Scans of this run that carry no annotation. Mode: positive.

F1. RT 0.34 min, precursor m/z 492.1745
Product m/z = 102.054, 104.053, 130.051, 133.031, 134.035, 135.031, 145.050, 147.077, 148.060, 150.058, 151.060, 152.054, 163.062, 260.162
Height = 5, 34, 3, 42, 4, 2, 3, 6, 3, 100, 9, 4, 2, 4

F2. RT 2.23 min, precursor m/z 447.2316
Product m/z = 129.102, 132.101, 150.060, 157.134, 166.055, 172.084, 173.128, 183.114, 189.087, 199.075, 199.108, 200.111, 201.124, 217.080, 247.130, 263.105, 264.109, 366.132
Height = 5, 5, 5, 11, 26, 6, 8, 5, 8, 5, 39, 5, 10, 5, 21, 100, 9, 8

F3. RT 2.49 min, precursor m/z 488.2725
Product m/z = 86.098, 127.050, 131.118, 133.063, 141.102, 161.093, 169.098, 171.077, 172.082, 183.148, 189.085, 214.158, 229.155, 230.158, 242.113, 242.150, 246.147, 300.194
Height = 3, 3, 6, 3, 4, 6, 3, 29, 3, 2, 4, 3, 100, 15, 7, 9, 3, 6

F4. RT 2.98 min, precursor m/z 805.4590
Product m/z = 183.149, 211.147, 247.110, 256.131, 325.222, 350.220, 351.224, 367.247, 420.228, 449.289, 525.317, 526.322, 596.391, 624.385, 630.364, 642.393, 643.397, 805.459
Height = 1, 1, 1, 2, 1, 8, 1, 1, 1, 1, 3, 1, 1, 1, 2, 2, 1, 100

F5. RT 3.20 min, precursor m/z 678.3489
Product m/z = 120.082, 173.130, 183.115, 201.124, 207.114, 217.120, 218.123, 262.119, 297.111, 314.138, 330.184, 331.164, 348.192, 349.155, 417.214, 462.237, 661.323, 678.349
Height = 41, 8, 8, 19, 7, 100, 14, 21, 15, 9, 26, 17, 8, 12, 12, 29, 7, 18

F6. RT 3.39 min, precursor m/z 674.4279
Product m/z = 129.103, 141.104, 166.088, 169.099, 170.102, 171.114, 240.173, 265.157, 266.159, 268.168, 269.171, 336.194, 433.248, 434.251, 481.353, 509.348, 546.331, 674.428
Height = 14, 12, 4, 62, 5, 6, 6, 27, 5, 64, 9, 5, 100, 26, 8, 9, 5, 77

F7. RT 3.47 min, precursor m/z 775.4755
Product m/z = 129.102, 169.099, 171.116, 230.152, 265.157, 268.168, 269.171, 270.182, 282.183, 325.230, 343.236, 433.248, 434.249, 537.342, 546.334, 610.395, 611.398, 775.475
Height = 12, 36, 9, 26, 22, 41, 8, 7, 6, 6, 26, 100, 26, 7, 10, 17, 8, 69

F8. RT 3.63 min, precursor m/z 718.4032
Product m/z = 173.130, 201.125, 256.095, 274.106, 275.109, 298.142, 316.153, 343.128, 359.196, 361.139, 387.191, 438.203, 456.213, 457.215, 474.223, 569.296, 587.308, 718.404
Height = 19, 46, 51, 100, 13, 14, 18, 15, 49, 13, 33, 15, 60, 15, 51, 26, 25, 23

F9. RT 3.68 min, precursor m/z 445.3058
Product m/z = 86.098, 87.099, 110.073, 120.083, 129.102, 132.102, 155.119, 166.089, 173.130, 174.133, 183.115, 197.125, 201.126, 202.127, 216.127, 245.187, 296.199, 332.224
Height = 56, 4, 6, 7, 11, 15, 5, 6, 100, 6, 18, 5, 55, 8, 8, 24, 6, 4

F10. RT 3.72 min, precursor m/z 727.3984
Product m/z = 86.098, 102.056, 129.104, 132.103, 215.141, 243.137, 245.188, 399.155, 484.244, 551.324, 569.334, 597.257, 605.308, 605.809, 641.283, 661.850, 662.352, 727.396
Height = 100, 30, 80, 28, 57, 44, 85, 61, 27, 30, 29, 27, 45, 32, 28, 17, 17, 18

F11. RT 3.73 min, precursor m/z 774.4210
Product m/z = 115.087, 120.082, 243.137, 262.157, 269.127, 287.153, 288.158, 358.183, 400.224, 416.195, 497.256, 514.281, 615.330, 626.298, 643.326, 661.337, 662.339, 774.421
Height = 1, 3, 1, 1, 1, 6, 1, 1, 2, 1, 1, 2, 1, 1, 1, 6, 2, 100

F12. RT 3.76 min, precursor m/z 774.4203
Product m/z = 115.088, 120.082, 201.127, 243.136, 262.158, 269.126, 287.153, 288.154, 358.173, 400.224, 416.198, 497.255, 514.281, 591.258, 643.324, 661.334, 662.342, 774.421
Height = 1, 5, 1, 2, 1, 1, 6, 1, 1, 2, 2, 2, 2, 2, 1, 8, 3, 100

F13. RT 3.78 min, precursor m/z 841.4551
Product m/z = 86.098, 201.126, 229.121, 243.136, 245.188, 358.164, 399.155, 471.249, 598.300, 598.803, 654.842, 719.364, 719.866, 720.367, 775.906, 776.407, 797.447, 841.455
Height = 63, 53, 95, 35, 89, 100, 30, 44, 76, 47, 33, 90, 74, 35, 40, 34, 31, 88

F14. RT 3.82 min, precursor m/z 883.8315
Product m/z = 136.077, 183.152, 199.183, 205.120, 227.178, 230.117, 280.168, 365.211, 426.238, 448.233, 540.800, 572.333, 572.834, 589.329, 729.410, 744.908, 753.414, 862.484
Height = 75, 67, 64, 91, 70, 57, 93, 61, 66, 59, 53, 100, 80, 71, 70, 53, 53, 95

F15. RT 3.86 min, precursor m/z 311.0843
Product m/z = 92.051, 108.045, 110.061, 127.051, 141.055, 154.063, 155.070, 156.013, 156.078, 157.081, 158.010, 173.059, 218.025, 230.082, 245.106, 311.085
Height = 13, 29, 2, 4, 4, 10, 9, 37, 100, 5, 3, 8, 7, 4, 11, 23

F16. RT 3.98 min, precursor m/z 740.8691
Product m/z = 86.097, 129.103, 217.137, 226.158, 233.098, 245.130, 261.093, 263.142, 264.143, 389.224, 615.277, 615.776, 714.384, 737.366, 737.873, 738.370, 738.874, 740.877
Height = 15, 15, 25, 20, 21, 14, 14, 100, 21, 13, 12, 12, 14, 24, 32, 18, 13, 26

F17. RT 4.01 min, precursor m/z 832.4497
Product m/z = 86.098, 129.104, 201.125, 229.121, 245.189, 358.165, 471.250, 595.278, 623.274, 696.362, 696.866, 710.359, 710.862, 711.363, 766.903, 767.404, 797.447, 832.450
Height = 43, 26, 61, 100, 93, 97, 43, 26, 26, 42, 34, 77, 62, 33, 42, 41, 32, 89

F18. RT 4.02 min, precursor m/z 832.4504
Product m/z = 86.098, 129.103, 201.126, 229.121, 245.189, 358.165, 471.250, 595.277, 623.273, 696.364, 696.864, 710.359, 710.860, 711.363, 766.902, 767.402, 797.446, 832.450
Height = 51, 33, 65, 99, 81, 100, 40, 26, 24, 36, 23, 59, 45, 24, 28, 26, 25, 59

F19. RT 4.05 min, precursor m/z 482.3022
Product m/z = 86.098, 120.082, 121.086, 129.104, 141.102, 143.116, 156.101, 166.089, 169.100, 173.130, 183.114, 201.125, 202.128, 229.121, 242.190, 268.171, 298.142, 316.151
Height = 22, 93, 8, 25, 15, 10, 16, 25, 16, 18, 10, 100, 10, 22, 9, 10, 10, 13

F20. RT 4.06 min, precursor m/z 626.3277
Product m/z = 120.083, 217.101, 477.993, 478.996, 495.774, 496.276, 540.008, 541.015, 559.026, 622.036, 623.038, 624.040
Height = 5, 3, 2, 3, 5, 2, 4, 12, 3, 5, 100, 28

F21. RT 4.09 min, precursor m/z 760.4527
Product m/z = 86.098, 201.125, 203.069, 245.187, 286.181, 314.210, 316.154, 385.176, 386.178, 403.186, 470.265, 488.275, 498.260, 499.264, 516.271, 517.277, 629.358, 630.357
Height = 18, 28, 13, 18, 13, 15, 44, 100, 22, 45, 15, 17, 63, 19, 48, 17, 32, 14

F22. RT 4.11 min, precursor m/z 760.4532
Product m/z = 86.098, 201.127, 203.069, 245.187, 286.179, 314.209, 316.153, 385.176, 386.180, 403.184, 470.266, 488.275, 498.261, 499.267, 516.271, 517.282, 611.343, 629.354
Height = 34, 19, 24, 14, 14, 22, 41, 100, 25, 50, 20, 15, 59, 13, 35, 12, 14, 20

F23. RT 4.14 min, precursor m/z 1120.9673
Product m/z = 199.184, 227.179, 298.180, 426.240, 572.332, 572.842, 598.327, 711.410, 757.928, 784.951, 785.448, 785.950, 814.471, 814.972, 862.486, 896.005, 896.504, 1120.969
Height = 80, 50, 51, 74, 75, 49, 90, 71, 61, 100, 97, 64, 61, 52, 91, 71, 74, 76

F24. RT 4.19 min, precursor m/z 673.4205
Product m/z = 86.098, 173.130, 199.182, 201.125, 202.129, 229.121, 245.189, 298.143, 299.147, 314.212, 316.154, 317.157, 383.234, 411.228, 412.232, 429.239, 430.243, 542.325
Height = 12, 14, 11, 83, 9, 59, 18, 100, 14, 11, 75, 12, 10, 62, 15, 36, 11, 20

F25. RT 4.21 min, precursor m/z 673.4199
Product m/z = 86.098, 173.130, 201.126, 202.127, 227.180, 229.122, 245.190, 298.143, 299.147, 314.212, 316.154, 317.156, 383.235, 411.228, 412.230, 429.240, 430.241, 542.327
Height = 16, 21, 99, 11, 8, 57, 18, 100, 14, 17, 80, 14, 11, 51, 13, 30, 9, 16

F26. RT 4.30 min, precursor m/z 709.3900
Product m/z = 86.098, 129.105, 132.104, 173.132, 201.126, 202.129, 227.180, 229.122, 230.122, 279.171, 298.143, 299.143, 316.153, 317.159, 383.239, 411.229, 429.240, 542.318
Height = 25, 11, 10, 19, 88, 11, 14, 58, 11, 14, 100, 17, 89, 10, 10, 71, 53, 14

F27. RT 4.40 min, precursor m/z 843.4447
Product m/z = 70.066, 86.098, 129.104, 171.115, 201.125, 227.108, 227.176, 259.100, 342.193, 508.292, 583.336, 744.394, 787.405, 787.893, 843.446
Height = 7, 9, 21, 7, 6, 8, 5, 5, 6, 6, 7, 6, 8, 8, 100

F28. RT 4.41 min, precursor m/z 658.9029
Product m/z = 86.098, 120.082, 129.101, 141.106, 166.087, 169.100, 173.130, 201.126, 229.120, 230.150, 265.159, 268.169, 298.144, 316.155, 343.235, 411.222, 433.252, 656.421
Height = 24, 14, 13, 20, 15, 48, 17, 100, 26, 16, 15, 26, 23, 23, 11, 11, 17, 10

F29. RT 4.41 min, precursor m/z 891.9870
Product m/z = 227.106, 230.116, 249.128, 296.199, 326.176, 331.166, 395.274, 455.273, 475.231, 476.228, 583.332, 584.336, 626.357, 627.359, 707.415, 708.420, 725.428, 726.433
Height = 79, 39, 24, 34, 62, 39, 22, 23, 98, 27, 83, 24, 53, 22, 43, 22, 100, 50

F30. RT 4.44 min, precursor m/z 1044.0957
Product m/z = 245.116, 246.120, 342.187, 355.166, 356.148, 373.178, 455.274, 472.296, 583.332, 584.332, 638.357, 827.438, 828.441, 829.452, 865.484, 926.506, 1032.617, 1033.622
Height = 100, 14, 8, 8, 4, 7, 10, 6, 37, 12, 7, 52, 20, 4, 5, 5, 9, 5

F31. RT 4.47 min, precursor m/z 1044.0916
Product m/z = 245.116, 246.119, 308.198, 342.187, 355.164, 356.151, 373.172, 455.270, 472.296, 486.267, 555.336, 583.331, 584.333, 638.367, 827.438, 828.437, 865.490, 1032.616
Height = 100, 11, 4, 8, 5, 4, 7, 10, 5, 5, 4, 26, 13, 6, 38, 16, 5, 6

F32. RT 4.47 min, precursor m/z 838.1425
Product m/z = 197.131, 245.116, 246.120, 340.168, 342.183, 355.164, 453.251, 455.273, 472.303, 555.336, 583.332, 584.333, 635.358, 638.354, 653.372, 654.370, 827.440, 834.490
Height = 8, 100, 10, 15, 15, 7, 19, 13, 9, 8, 33, 10, 7, 10, 19, 11, 14, 7

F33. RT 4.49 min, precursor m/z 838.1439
Product m/z = 120.083, 226.120, 245.117, 246.122, 296.195, 312.173, 340.163, 342.186, 425.253, 453.248, 455.275, 540.283, 583.327, 584.330, 638.350, 653.365, 654.376, 827.435
Height = 11, 9, 100, 12, 8, 7, 14, 16, 9, 20, 17, 7, 28, 16, 8, 15, 8, 19

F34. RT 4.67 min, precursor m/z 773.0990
Product m/z = 150.062, 183.116, 199.106, 200.142, 227.104, 228.136, 249.129, 308.202, 326.174, 342.185, 455.267, 472.296, 475.229, 486.275, 516.812, 583.326, 584.333, 638.348
Height = 21, 16, 22, 100, 58, 54, 37, 18, 21, 27, 25, 16, 31, 15, 18, 99, 26, 36

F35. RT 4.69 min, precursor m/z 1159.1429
Product m/z = 227.105, 298.178, 326.173, 455.271, 475.224, 476.227, 477.225, 583.327, 584.328, 603.286, 638.353, 865.481, 908.493, 1032.618, 1033.602, 1057.542, 1058.547, 1059.551
Height = 33, 7, 27, 8, 100, 26, 9, 33, 13, 11, 6, 8, 8, 11, 6, 51, 31, 10

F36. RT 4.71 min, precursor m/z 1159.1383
Product m/z = 227.103, 249.132, 326.173, 327.180, 455.266, 475.224, 476.230, 477.220, 583.326, 584.327, 603.288, 638.353, 865.482, 908.494, 1032.608, 1057.543, 1058.545, 1059.543
Height = 35, 8, 32, 8, 10, 100, 26, 12, 40, 16, 10, 13, 11, 7, 13, 56, 36, 16

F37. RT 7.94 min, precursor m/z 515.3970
Product m/z = 112.029, 131.001, 149.015, 223.049, 231.143, 232.149, 240.149, 295.197, 313.205, 313.273, 331.217, 350.258, 350.760, 351.264, 351.765, 387.242, 388.248, 405.251
Height = 16, 7, 6, 17, 43, 6, 9, 11, 13, 4, 28, 100, 50, 5, 5, 28, 6, 9

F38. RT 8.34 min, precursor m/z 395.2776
Product m/z = 127.113, 145.128, 155.146, 184.074, 201.082, 201.149, 219.093, 229.109, 229.182, 237.104, 247.124, 248.125, 264.270, 265.132, 395.277
Height = 4, 3, 3, 3, 5, 10, 5, 4, 12, 6, 4, 3, 3, 6, 100

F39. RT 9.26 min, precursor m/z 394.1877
Product m/z = 125.003, 149.022, 165.976, 167.994, 184.073, 194.010, 195.016, 212.020, 227.202, 228.205, 264.270
Height = 4, 5, 5, 7, 22, 35, 6, 7, 100, 10, 17

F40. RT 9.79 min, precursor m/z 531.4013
Product m/z = 109.101, 127.112, 128.113, 327.253, 328.255, 329.263, 493.349
Height = 6, 42, 3, 100, 21, 4, 6

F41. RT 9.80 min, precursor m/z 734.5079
Product m/z = 109.101, 127.112, 327.254, 328.257, 329.261
Height = 2, 19, 100, 20, 3

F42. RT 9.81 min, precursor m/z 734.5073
Product m/z = 127.112, 327.254, 328.257, 329.260, 419.191, 545.293
Height = 21, 100, 21, 3, 2, 2

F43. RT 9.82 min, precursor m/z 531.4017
Product m/z = 109.102, 127.112, 128.118, 327.254, 328.255, 349.240, 493.350, 494.349
Height = 4, 35, 3, 100, 18, 8, 25, 6

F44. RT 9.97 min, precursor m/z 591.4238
Product m/z = 123.118, 209.117, 365.108, 383.319, 384.328, 397.294, 419.233, 419.277, 420.284, 589.381, 591.425
Height = 5, 29, 8, 7, 5, 10, 5, 34, 9, 5, 100

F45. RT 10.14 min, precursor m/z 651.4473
Product m/z = 257.171, 313.201, 479.300, 480.309, 507.326, 651.445
Height = 4, 3, 9, 3, 10, 100

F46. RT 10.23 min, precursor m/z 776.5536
Product m/z = 109.100, 127.111, 155.144, 327.254, 328.257, 355.285, 356.285, 573.320, 699.439
Height = 3, 12, 9, 45, 12, 100, 23, 3, 3

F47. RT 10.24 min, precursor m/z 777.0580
Product m/z = 127.112, 137.128, 155.143, 327.253, 328.259, 355.286, 356.288, 573.336
Height = 24, 2, 11, 49, 9, 100, 17, 2

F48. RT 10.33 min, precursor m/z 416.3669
Product m/z = 122.071, 123.078, 150.070, 151.076, 152.080, 153.080, 177.091, 191.108, 205.123, 413.323, 416.365
Height = 2, 4, 17, 100, 17, 3, 3, 21, 4, 3, 33

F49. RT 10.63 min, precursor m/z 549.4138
Product m/z = 127.114, 155.143, 355.286, 356.288, 377.265, 383.321, 405.295, 406.309, 494.004, 549.414
Height = 13, 11, 30, 9, 11, 13, 11, 6, 5, 100

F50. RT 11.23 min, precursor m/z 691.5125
Product m/z = 337.238, 519.372, 547.395, 548.400, 691.513
Height = 14, 9, 7, 6, 100

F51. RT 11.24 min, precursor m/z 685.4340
Product m/z = 683.444, 685.437
Height = 4, 100

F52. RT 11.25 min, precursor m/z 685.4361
Product m/z = 685.349, 685.437
Height = 4, 100

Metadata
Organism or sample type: Homo sapiens
Acquired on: maXis
Study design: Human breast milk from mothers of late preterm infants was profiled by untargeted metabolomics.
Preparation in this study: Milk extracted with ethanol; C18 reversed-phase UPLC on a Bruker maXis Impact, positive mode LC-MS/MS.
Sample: clinical group: healthy; material: breast milk; method: C18 RP-UPLC, positive mode, Bruker maXis Impact; extract: ethanol
